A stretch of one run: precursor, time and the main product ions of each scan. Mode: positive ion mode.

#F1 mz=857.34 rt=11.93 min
95.18 26
121.19 26
139.21 267
140.22 31
167.24 178
168.24 30
173.54 202
241.35 311
242.35 74
259.37 261
260.38 70
313.56 31
313.58 999
314.59 402
331.61 22
479.81 48
480.82 49
497.84 649
498.85 511
498.88 32
513.81 33
516.87 21
518.63 20
548.79 22
564.33 20
820.58 20
857.36 22
857.47 28

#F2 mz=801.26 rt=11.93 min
102.78 18
104.47 18
106.86 19
111.15 60
116.18 18
120.05 17
143.20 21
145.40 21
151.99 21
173.54 153
173.55 149
176.59 24
183.62 27
185.26 28
201.20 27
203.29 198
204.07 27
222.06 26
289.96 26
313.56 30
313.58 999
314.59 244
315.49 34
392.69 29
441.76 401
442.76 151
621.09 29
801.26 39

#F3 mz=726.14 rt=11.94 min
107.84 20
109.21 36
124.24 20
146.85 38
146.85 25
146.86 19
148.41 19
152.21 37
153.76 21
169.30 34
170.29 36
173.54 40
187.33 22
214.49 19
226.37 23
261.44 129
272.00 19
309.35 22
313.58 143
314.59 44
372.64 20
441.83 22
459.09 21
499.91 999
500.91 377
653.44 19
686.11 20
726.14 266

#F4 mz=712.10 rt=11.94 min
116.89 60
137.18 177
138.19 87
153.47 56
173.54 999
313.59 135
398.34 53
416.72 60
429.60 125
443.63 290
444.63 80
461.72 64
464.58 53
510.78 72
511.79 424
512.80 125
525.82 145
528.79 70
685.10 60

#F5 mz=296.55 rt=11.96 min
57.13 285
67.12 272
69.14 363
71.16 268
81.15 377
83.17 255
93.16 252
95.18 306
107.19 238
109.21 275
135.25 252
146.85 82
153.28 329
203.89 44
236.44 419
265.44 272
279.51 999
296.55 344

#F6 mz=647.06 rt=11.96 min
81.15 32
83.17 26
87.99 22
89.99 18
93.16 34
95.18 23
111.19 64
128.23 65
138.23 34
139.21 147
156.26 319
173.54 227
174.28 202
175.27 31
193.97 21
199.88 21
213.32 32
230.37 179
237.09 19
274.00 21
287.92 27
311.57 504
312.57 121
336.01 24
466.82 999
467.82 312
570.37 28

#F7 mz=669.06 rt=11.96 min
80.88 13
81.15 14
95.18 16
97.20 22
123.01 15
135.51 13
173.53 13
173.54 96
173.55 17
176.84 14
184.26 44
196.29 62
221.15 16
228.70 13
251.83 14
292.46 14
348.78 14
349.45 15
376.37 14
393.61 12
414.58 37
484.96 17
495.78 171
496.79 48
497.84 60
497.88 24
615.10 15
669.06 999

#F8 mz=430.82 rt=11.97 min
81.15 10
83.17 11
95.18 17
109.21 12
153.19 35
173.54 45
311.60 999
312.61 162
430.75 10
430.82 468

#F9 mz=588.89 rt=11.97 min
81.15 27
95.18 38
109.21 31
129.18 169
135.25 31
146.84 27
146.85 35
173.54 44
217.41 41
225.44 265
226.45 54
235.44 29
241.72 24
253.47 282
254.47 61
258.03 25
279.95 21
327.58 999
327.61 29
328.58 236
347.70 21
367.11 23
439.96 22
498.70 30
535.77 23
538.73 26
553.82 412
554.82 148

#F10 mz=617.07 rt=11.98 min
85.03 48
85.19 176
87.13 71
89.15 999
117.21 71
128.39 55
133.22 697
133.67 59
164.21 57
166.89 52
173.54 202
173.55 443
177.29 305
182.68 59
191.33 58
221.36 82
229.44 133
273.51 99
304.70 51
315.16 57
348.92 56
353.62 90
447.69 51
581.86 78
600.03 499
601.04 212
603.41 50
617.07 706

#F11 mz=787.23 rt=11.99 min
86.31 15
88.65 19
89.98 16
92.47 17
99.31 18
101.08 18
102.27 17
114.51 20
117.57 21
140.24 24
146.84 27
146.85 45
153.88 23
173.54 37
173.55 39
187.12 33
229.29 33
230.38 84
248.41 106
282.78 31
322.52 77
560.99 999
561.99 477
604.04 33
630.77 37
643.85 39
787.23 504
787.36 110

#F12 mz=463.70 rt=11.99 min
73.14 14
83.17 21
89.15 999
90.15 29
101.20 30
130.22 105
142.26 21
145.27 588
146.27 49
173.54 22
173.55 14
175.19 44
187.96 10
285.40 14
289.03 11
289.43 17
309.15 12
319.45 94
320.45 17
397.63 44
406.96 13
415.66 78
429.67 21
447.72 25
463.73 113
463.76 56
463.89 26

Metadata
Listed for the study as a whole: Synechococcus, environmental samples
Acquired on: Orbitrap ID-X
Preparation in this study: Solid-phase extraction (PPL) of marine DOM and algal extracts; LC-MS/MS on Orbitrap ID-X, positive mode, data-dependent MS2.
Method: Orbitrap ID-X, positive mode, MS2
Material: algal extract
Extract: PPL solid-phase extraction
Dataset: DOM Interlab-LCMS 2021 - lab13
Keywords: DOM, Interlab study
